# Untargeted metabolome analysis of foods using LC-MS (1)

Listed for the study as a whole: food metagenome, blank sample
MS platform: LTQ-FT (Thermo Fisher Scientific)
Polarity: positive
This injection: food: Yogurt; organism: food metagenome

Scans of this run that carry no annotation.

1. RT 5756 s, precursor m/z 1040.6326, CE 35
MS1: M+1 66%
314.6635: 4
329.2968: 8
373.3647: 18
457.4648: 3
477.2824: 15
521.1484: 7
595.5255: 12
655.4478: 2
671.3928: 10
963.9559: 2
1023.5164: 100

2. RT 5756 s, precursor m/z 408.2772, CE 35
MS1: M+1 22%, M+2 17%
138.8474: 5
185.0695: 13
197.9787: 15
198.9910: 5
205.2581: 11
249.1710: 4
249.8721: 6
251.2085: 6
267.3003: 15
271.2548: 10
273.2561: 4
286.9810: 8
309.3506: 13
319.1484: 4
320.2014: 6
337.7956: 33
341.3861: 16
343.3333: 7
357.0875: 6
359.0792: 21
367.2082: 6
373.0662: 18
377.4217: 17
390.3614: 100
391.3229: 6

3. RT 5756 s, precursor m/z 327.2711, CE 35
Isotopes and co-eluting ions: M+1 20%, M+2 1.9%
132.0222: 1
142.9517: 2
152.0056: 2
165.0470: 1
183.0657: 1
186.2119: 2
199.0916: 1
200.0247: 1
213.0632: 4
214.0490: 8
227.0859: 3
228.1650: 5
234.1364: 1
241.0974: 1
249.2446: 2
279.2687: 9
282.2350: 2
292.2589: 5
293.2552: 1
297.1465: 14
310.2215: 100
311.1306: 2
319.2665: 2

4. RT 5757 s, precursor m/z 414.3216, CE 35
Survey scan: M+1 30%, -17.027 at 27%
152.9626: 1
191.2285: 2
201.1779: 1
268.8670: 2
270.9748: 2
305.2820: 1
326.1777: 2
340.0695: 3
342.9034: 1
354.3124: 3
361.3951: 1
367.9213: 1
378.2943: 2
383.3593: 4
397.2136: 100

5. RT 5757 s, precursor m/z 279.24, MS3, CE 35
95.0339: 7
96.9528: 9
105.1515: 8
122.9797: 6
124.9387: 3
133.0718: 4
136.9925: 5
138.6245: 2
147.0907: 2
160.9075: 6
166.8892: 4
169.1068: 3
177.2834: 1
181.3505: 11
182.8165: 29
189.1266: 2
197.3965: 4
203.2240: 25
221.1465: 100
232.9863: 3
237.2602: 32
243.3237: 7
249.0154: 2
251.4957: 2
261.3101: 15

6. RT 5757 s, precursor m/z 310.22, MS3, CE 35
100.8556: 10
101.9801: 6
104.2980: 5
124.7818: 7
129.0128: 21
141.8702: 6
142.9739: 14
143.6797: 4
154.9796: 22
156.1716: 9
158.0806: 7
169.1149: 7
170.0164: 8
186.0159: 6
187.8314: 4
200.0934: 7
207.0275: 7
227.1393: 21
228.1494: 12
235.7496: 6
241.2673: 4
241.9475: 14
250.0822: 4
264.5200: 12
267.9293: 21
281.0712: 5
282.1194: 29
292.2417: 100

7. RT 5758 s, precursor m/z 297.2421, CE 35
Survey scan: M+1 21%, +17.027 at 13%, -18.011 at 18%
139.1359: 3
169.0937: 1
185.2062: 1
197.1490: 6
211.1674: 2
221.1863: 3
237.1912: 2
239.1021: 10
251.2047: 1
253.2106: 2
255.3163: 2
261.2504: 2
279.2650: 100

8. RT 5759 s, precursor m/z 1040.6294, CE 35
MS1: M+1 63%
314.8821: 5
329.0293: 8
375.1097: 4
396.8092: 5
417.9212: 3
432.9666: 6
463.1984: 1
476.9589: 6
485.2235: 10
491.3695: 3
610.7422: 2
653.3567: 4
661.2361: 11
739.8701: 4
741.0388: 6
842.5040: 3
891.7355: 4
919.5427: 33
971.1904: 6
1023.4651: 100

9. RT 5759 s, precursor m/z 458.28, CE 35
349.0659: 1
427.1903: 1
439.8970: 3
441.1933: 100

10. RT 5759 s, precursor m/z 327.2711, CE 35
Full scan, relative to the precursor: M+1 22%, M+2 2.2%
119.9042: 2
128.8423: 2
130.0133: 1
142.1743: 1
145.1269: 1
155.9275: 1
169.8885: 2
179.9872: 1
183.1284: 2
197.1947: 3
200.1469: 1
210.1815: 2
211.0360: 4
212.0673: 2
214.0788: 8
227.0958: 2
228.1886: 4
250.0144: 4
259.2988: 1
279.0860: 6
293.0558: 1
297.2810: 9
298.2368: 1
310.2030: 100
311.1272: 5
317.0776: 4

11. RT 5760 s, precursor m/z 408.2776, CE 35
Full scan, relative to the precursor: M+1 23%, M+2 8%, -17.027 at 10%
135.1678: 6
137.1116: 8
159.0818: 7
169.1668: 14
196.8856: 8
219.1805: 10
220.9559: 6
243.1496: 9
251.2101: 23
262.9927: 9
289.3105: 9
302.2943: 5
322.9470: 8
341.2216: 23
343.1169: 11
347.4142: 6
352.2746: 5
355.3551: 10
356.1049: 32
356.9426: 5
358.9909: 69
366.8470: 12
372.0808: 18
373.1847: 42
376.9760: 7
390.2402: 100
391.0546: 19
399.4439: 12

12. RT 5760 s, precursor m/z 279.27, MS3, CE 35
94.9306: 1
97.1070: 9
98.9982: 1
109.0021: 6
110.9847: 2
120.9342: 2
122.9825: 2
124.0957: 2
137.1483: 3
147.1605: 3
149.0595: 5
151.0318: 4
153.0700: 1
161.1990: 2
163.5091: 3
165.0979: 2
177.0277: 4
183.1235: 24
197.3719: 4
203.1712: 22
219.1747: 3
221.2098: 100
223.3614: 1
232.9407: 3
237.2695: 27
243.1385: 23
251.4599: 6
261.2549: 19

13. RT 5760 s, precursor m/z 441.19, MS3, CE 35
165.0592: 2
176.8180: 2
209.0225: 6
291.4049: 3
315.2393: 100
335.2440: 4
397.6564: 1

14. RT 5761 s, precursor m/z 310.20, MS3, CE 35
98.0133: 15
103.2146: 5
126.9655: 13
130.0704: 20
137.2186: 6
141.1158: 28
142.9456: 5
155.1319: 28
156.1296: 49
157.6940: 10
164.9765: 6
172.3201: 13
184.2231: 5
199.2510: 9
202.1337: 5
213.9155: 5
228.1125: 27
234.2324: 12
240.9668: 4
241.9062: 7
248.2167: 10
253.7712: 16
262.1814: 9
267.2316: 10
268.2673: 9
282.2923: 100
292.2784: 48
293.3874: 8

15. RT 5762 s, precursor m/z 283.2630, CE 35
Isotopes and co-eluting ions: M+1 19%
94.9812: 1
96.9814: 2
107.0695: 2
120.9042: 3
128.9678: 1
135.0190: 5
136.8842: 1
143.0637: 2
149.0369: 4
156.8443: 2
163.1812: 3
165.0951: 2
171.0864: 5
177.0300: 3
181.1047: 2
182.9430: 1
185.0973: 7
195.1622: 2
199.0262: 11
208.9859: 1
213.0274: 5
223.2614: 1
224.8759: 2
227.0777: 7
237.2446: 1
241.1868: 1
247.2270: 28
265.1642: 100

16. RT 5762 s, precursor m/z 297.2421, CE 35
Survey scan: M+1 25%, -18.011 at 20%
138.9540: 3
152.9215: 2
183.0754: 1
197.0137: 7
211.1345: 2
221.2190: 1
237.2519: 2
239.2547: 12
261.0898: 2
279.1070: 100

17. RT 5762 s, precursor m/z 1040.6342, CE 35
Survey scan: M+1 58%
441.3666: 15
477.3279: 45
523.0200: 52
528.9620: 26
533.5497: 25
549.4432: 18
653.1099: 16
690.9969: 73
692.8618: 15
716.4146: 16
784.5580: 14
919.2170: 44
935.3201: 41
1023.2903: 100

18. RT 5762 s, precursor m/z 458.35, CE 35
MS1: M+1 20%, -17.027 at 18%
207.1276: 2
230.9045: 1
315.1109: 1
351.0778: 1
409.1163: 4
426.9983: 2
439.8336: 4
441.3092: 100

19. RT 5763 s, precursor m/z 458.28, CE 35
315.2542: 4
409.2383: 1
440.0434: 4
441.2922: 100

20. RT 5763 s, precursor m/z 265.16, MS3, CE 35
81.0135: 1
95.0042: 2
109.0547: 5
111.0024: 2
113.0713: 1
120.9758: 2
122.9947: 3
135.1151: 6
149.0662: 4
151.2040: 3
154.7637: 1
163.0459: 7
165.1440: 2
177.1037: 3
190.9898: 1
193.2722: 1
219.3488: 2
221.3238: 2
247.2666: 100

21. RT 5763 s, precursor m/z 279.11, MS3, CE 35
80.9062: 6
94.9104: 3
96.9616: 10
106.9390: 3
109.1476: 2
110.8434: 2
132.8162: 4
137.0772: 6
149.0615: 3
150.8602: 3
152.8837: 2
161.3103: 2
163.0323: 5
167.2234: 7
168.8482: 6
177.0694: 3
182.8647: 25
197.3715: 4
201.2899: 4
203.1516: 28
217.1175: 7
221.0960: 100
223.2660: 2
233.4249: 6
235.2886: 6
237.1651: 55
243.1622: 16
261.1674: 28

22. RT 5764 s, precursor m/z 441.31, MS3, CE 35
165.0598: 5
176.8996: 1
209.0667: 5
253.1512: 1
271.1403: 4
291.1468: 3
315.2000: 100
316.9262: 1
335.2077: 3

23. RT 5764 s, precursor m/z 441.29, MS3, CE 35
133.1058: 3
158.1861: 1
165.2161: 1
190.9364: 6
209.0008: 3
227.0810: 1
291.1678: 2
315.2798: 100
323.3768: 2
332.5945: 2

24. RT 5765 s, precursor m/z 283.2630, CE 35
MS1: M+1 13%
94.9801: 2
109.0972: 2
136.9556: 1
139.0007: 1
143.1700: 2
149.0721: 4
151.1029: 2
153.1256: 2
157.0717: 2
165.0959: 1
167.0874: 3
170.9897: 3
177.1524: 4
181.0225: 1
185.1293: 7
191.1498: 1
199.1268: 5
209.2479: 2
213.1149: 5
225.0971: 7
227.0934: 4
239.2302: 3
241.2137: 1
247.2101: 27
254.8882: 1
265.1208: 100

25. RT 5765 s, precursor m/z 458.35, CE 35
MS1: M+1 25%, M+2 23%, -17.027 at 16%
159.0220: 1
265.9309: 1
315.0885: 3
319.0557: 1
323.2388: 3
391.0948: 2
403.0752: 1
404.7716: 4
409.1090: 2
417.1367: 2
441.1796: 100
441.8153: 7

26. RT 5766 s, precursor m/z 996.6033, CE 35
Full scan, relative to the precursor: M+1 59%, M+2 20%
308.9644: 14
327.2607: 20
329.1960: 23
353.2716: 16
355.3030: 11
373.1675: 14
441.4141: 11
477.1966: 34
485.1657: 4
567.4003: 51
653.2124: 14
664.7028: 41
771.0629: 13
786.8850: 12
831.2218: 17
875.6896: 11
948.0447: 27
979.3962: 100

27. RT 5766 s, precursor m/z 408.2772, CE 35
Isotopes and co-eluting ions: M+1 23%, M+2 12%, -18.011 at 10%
174.9924: 17
183.2278: 5
195.0157: 11
201.0100: 8
209.1676: 11
215.2187: 3
225.0878: 3
246.2386: 5
248.0976: 15
251.2237: 4
291.1136: 2
293.2023: 7
311.3736: 3
323.2959: 10
325.2788: 7
341.3888: 11
343.1714: 3
355.3463: 7
356.6630: 3
359.0118: 15
364.8530: 6
367.3208: 19
372.3304: 13
373.2635: 14
376.0966: 7
389.1790: 2
390.2842: 100
391.2467: 42

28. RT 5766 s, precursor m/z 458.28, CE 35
315.0607: 3
409.2270: 5
416.1467: 2
440.4037: 15
441.2394: 100

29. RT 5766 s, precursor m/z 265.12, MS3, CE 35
80.8912: 1
95.0984: 2
97.3199: 2
107.1345: 1
109.1773: 1
110.9152: 2
124.9210: 2
134.8190: 3
137.0364: 3
139.1796: 1
141.1694: 2
148.9936: 6
150.9872: 3
163.1734: 5
164.9983: 2
167.1605: 3
168.7711: 4
171.0296: 2
191.2798: 5
207.2999: 3
247.2683: 100

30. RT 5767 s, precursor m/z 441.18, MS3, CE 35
132.9433: 5
165.0293: 2
176.7288: 1
208.9730: 3
227.1138: 2
271.0161: 2
291.1303: 6
315.1352: 100
317.2129: 1
335.1283: 5
394.4615: 2
397.2547: 1

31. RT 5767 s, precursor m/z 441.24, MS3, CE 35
132.9491: 4
165.0757: 2
192.9791: 2
209.2226: 5
252.9260: 1
269.3981: 3
270.7636: 3
291.2578: 8
315.1743: 100
335.1663: 3
367.8703: 2
423.0941: 2

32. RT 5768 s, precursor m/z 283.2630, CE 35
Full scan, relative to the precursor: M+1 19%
80.9748: 2
96.8944: 5
99.0797: 3
100.9987: 7
109.0274: 4
120.9262: 4
123.1289: 7
129.0504: 2
137.0901: 3
141.0689: 1
143.0861: 3
148.9972: 6
150.9706: 1
153.0053: 1
157.1977: 2
162.8228: 4
167.0604: 4
185.1455: 3
195.0667: 2
199.1546: 11
205.1627: 2
207.2104: 2
213.0834: 15
225.0273: 7
227.1398: 2
241.0453: 1
263.2092: 1
265.2568: 100

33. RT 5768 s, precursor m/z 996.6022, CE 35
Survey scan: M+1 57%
295.1273: 2
302.2438: 2
310.3800: 3
329.3168: 12
331.3017: 2
353.3261: 5
355.2272: 4
397.3908: 9
415.4208: 7
419.3185: 4
431.1474: 10
459.1774: 3
477.3706: 8
503.0971: 2
505.2960: 4
523.3896: 3
529.2581: 2
603.6794: 8
609.4121: 8
637.3081: 3
653.1101: 5
697.3055: 5
831.4395: 5
873.6245: 2
875.3566: 57
952.4316: 9
961.6150: 3
979.3291: 100

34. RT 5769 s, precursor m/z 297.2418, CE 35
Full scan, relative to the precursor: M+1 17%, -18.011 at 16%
197.1616: 2
221.0289: 1
229.0773: 2
263.1341: 2
264.0385: 1
279.0622: 1
281.2467: 100

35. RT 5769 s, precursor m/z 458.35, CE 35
207.2414: 2
229.0633: 1
242.0084: 1
315.2003: 2
335.2599: 1
347.2668: 1
371.1515: 1
372.4223: 1
408.4018: 2
409.2210: 1
440.5391: 15
441.2137: 100

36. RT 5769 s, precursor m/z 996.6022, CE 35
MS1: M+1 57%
316.1391: 8
329.0586: 49
353.2630: 23
355.3211: 21
359.8925: 26
464.1608: 14
476.9944: 25
505.8617: 9
522.2545: 23
530.1562: 12
594.3064: 30
612.1431: 11
652.1141: 14
655.5025: 16
671.3250: 8
699.0570: 14
699.6979: 16
737.1342: 57
740.9832: 11
787.7104: 6
804.4819: 10
830.2897: 9
832.2578: 45
857.5570: 8
875.2163: 32
876.4967: 45
979.4531: 52
980.3048: 100

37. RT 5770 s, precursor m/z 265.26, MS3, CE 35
92.5896: 1
94.8148: 4
97.0999: 3
101.0799: 2
106.9358: 2
109.0721: 1
111.0659: 4
121.0412: 3
123.1352: 3
124.9237: 2
135.0854: 5
136.7337: 7
149.0759: 3
151.1688: 6
163.1610: 2
165.1674: 2
167.0044: 1
177.2977: 7
193.2208: 1
204.8494: 2
207.1565: 3
223.1840: 2
247.2776: 100

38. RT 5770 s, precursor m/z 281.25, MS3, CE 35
110.9339: 12
124.8701: 6
128.9936: 14
154.9320: 13
157.2132: 6
164.8440: 5
185.2427: 16
193.2084: 5
206.9749: 29
211.0568: 24
219.0537: 25
221.4125: 11
239.0596: 19
245.1820: 23
253.2348: 20
263.1672: 100

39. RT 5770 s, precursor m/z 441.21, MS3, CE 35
133.2408: 1
165.1142: 7
175.1348: 2
177.0012: 2
209.1391: 5
291.2936: 4
315.1761: 100
335.2765: 4
423.4324: 2
437.1186: 1

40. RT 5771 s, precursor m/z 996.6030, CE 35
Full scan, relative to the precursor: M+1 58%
310.9577: 2
312.8100: 2
329.2407: 10
353.3229: 5
371.3863: 3
397.2246: 4
441.1494: 9
459.4659: 3
477.3586: 20
479.2167: 3
489.3587: 3
521.0708: 6
523.2151: 2
593.5460: 3
655.5839: 4
681.0333: 2
697.1473: 6
713.4959: 3
741.2665: 3
820.5902: 2
829.1528: 3
834.3840: 2
847.4865: 2
875.3066: 32
891.3612: 5
935.5466: 6
961.1359: 2
979.3694: 100

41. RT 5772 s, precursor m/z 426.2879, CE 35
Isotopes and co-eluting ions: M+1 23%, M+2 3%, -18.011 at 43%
141.1390: 18
178.0223: 19
206.7628: 14
209.1812: 35
242.1360: 18
252.1956: 14
261.9573: 14
281.2085: 100
307.2332: 17
314.2014: 32
336.2220: 20
350.2235: 64
355.2441: 18
366.2498: 79
373.0212: 19
385.1901: 9
388.2292: 19
390.0659: 17
396.4344: 14
408.2477: 82
409.3902: 43

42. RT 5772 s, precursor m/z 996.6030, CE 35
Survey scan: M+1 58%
312.7827: 4
329.0158: 17
330.2821: 8
353.3573: 7
373.3531: 3
397.3152: 4
417.1714: 4
445.2043: 4
463.4622: 10
477.2494: 9
505.3111: 4
522.9753: 5
593.3584: 3
609.8033: 4
715.6379: 5
741.2276: 5
744.3190: 7
771.4890: 8
780.3160: 3
785.5245: 6
831.3513: 6
875.4156: 30
876.6074: 16
882.4656: 10
935.3381: 5
936.6306: 4
979.2852: 100
980.2859: 71

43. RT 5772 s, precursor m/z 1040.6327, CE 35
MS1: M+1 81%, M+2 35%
329.3521: 15
330.1652: 13
352.9949: 5
375.3060: 2
376.2026: 4
397.1328: 1
420.3724: 4
464.4593: 6
505.0871: 4
596.4919: 6
680.2695: 7
700.6278: 6
744.4123: 3
788.5776: 14
816.1069: 3
828.7357: 3
831.9738: 4
847.4551: 6
857.3898: 14
874.6757: 2
875.4240: 9
876.3092: 26
881.9498: 5
919.3058: 7
920.3212: 9
957.1991: 6
1023.4275: 48
1024.4174: 100

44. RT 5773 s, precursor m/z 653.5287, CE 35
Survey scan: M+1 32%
218.9910: 3
228.0648: 2
231.0626: 2
301.0524: 3
344.9606: 2
377.7361: 5
383.2467: 3
385.7014: 2
387.0104: 5
401.3422: 4
406.4144: 2
407.1119: 2
413.6874: 3
425.3455: 3
443.4995: 3
445.4251: 2
460.3146: 2
469.2577: 3
471.5132: 6
513.4576: 2
534.9870: 6
549.6208: 3
567.1785: 3
568.3574: 4
569.3118: 2
597.6568: 5
611.5142: 3
635.5557: 100

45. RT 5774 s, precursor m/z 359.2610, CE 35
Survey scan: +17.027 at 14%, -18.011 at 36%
120.9683: 1
133.1663: 1
135.0991: 2
219.0204: 1
233.2925: 2
247.2026: 6
251.2134: 36
253.1379: 1
265.1556: 10
287.2506: 1
315.2130: 4
323.2150: 2
340.7959: 8
341.3994: 100

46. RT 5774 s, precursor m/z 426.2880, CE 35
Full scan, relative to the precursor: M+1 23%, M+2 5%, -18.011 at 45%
133.0664: 11
145.1456: 12
213.0183: 23
234.2014: 16
244.0085: 23
245.1875: 10
251.1350: 13
265.2661: 12
281.3071: 51
285.8580: 46
314.2779: 15
333.9877: 17
335.1535: 12
339.3957: 43
341.4198: 20
344.2104: 14
352.4267: 10
357.3316: 25
358.1555: 13
359.0612: 21
385.1641: 15
388.2436: 77
390.3728: 53
394.7336: 41
395.9306: 14
398.1450: 20
408.3283: 100
409.3478: 22

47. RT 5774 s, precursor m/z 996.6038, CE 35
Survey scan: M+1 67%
309.1005: 9
311.0558: 9
329.2165: 73
357.2521: 15
371.6924: 14
397.3242: 8
399.3536: 8
419.4385: 9
448.5166: 8
477.2505: 13
478.3030: 23
503.0999: 9
524.0441: 12
596.5012: 9
653.7890: 9
683.5305: 15
726.4584: 15
759.1825: 12
772.5248: 11
786.2051: 11
875.2581: 86
876.1940: 37
891.2368: 13
935.7205: 18
936.3601: 9
978.9331: 47
979.6499: 100
980.4858: 89

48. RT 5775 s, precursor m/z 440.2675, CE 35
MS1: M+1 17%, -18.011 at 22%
159.0471: 8
165.0927: 14
171.1032: 16
209.0733: 8
232.7975: 9
239.0173: 6
273.3371: 10
277.0204: 4
295.1185: 6
312.8259: 6
322.2825: 4
339.2403: 13
341.7911: 3
353.1633: 14
357.1606: 14
369.3239: 7
372.0545: 7
387.1493: 4
390.2435: 3
391.0074: 6
393.9848: 21
399.1425: 5
404.9051: 6
405.7711: 3
408.4524: 4
409.2456: 14
421.9474: 100
423.2520: 4

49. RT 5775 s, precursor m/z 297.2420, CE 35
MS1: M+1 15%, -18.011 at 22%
152.9701: 1
154.8518: 1
167.1707: 1
187.1880: 1
239.0451: 2
241.1104: 3
252.9855: 2
281.1432: 100
282.2039: 1

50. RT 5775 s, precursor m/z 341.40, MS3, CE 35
108.7045: 6
120.9972: 14
122.8600: 14
129.1405: 4
132.9381: 9
134.9522: 20
136.8866: 4
144.8880: 21
149.2106: 19
151.1565: 9
159.0676: 14
165.0114: 14
172.9821: 67
175.1094: 4
186.9890: 11
190.9266: 4
200.9926: 13
205.2663: 4
215.1273: 7
225.0301: 5
229.3721: 6
233.3069: 80
247.1174: 60
251.2347: 100
285.3902: 8
305.1089: 7
313.4360: 11
323.3008: 72

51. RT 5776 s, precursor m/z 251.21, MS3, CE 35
81.1591: 33
82.7374: 8
84.5486: 14
92.8890: 18
95.0206: 84
96.8558: 100
107.2012: 69
110.9013: 27
121.0246: 15
123.0126: 21
135.2159: 15
139.1638: 9
149.1636: 45
153.2419: 13
167.1271: 12
168.9499: 48
175.8122: 9
189.2794: 21
233.5036: 20
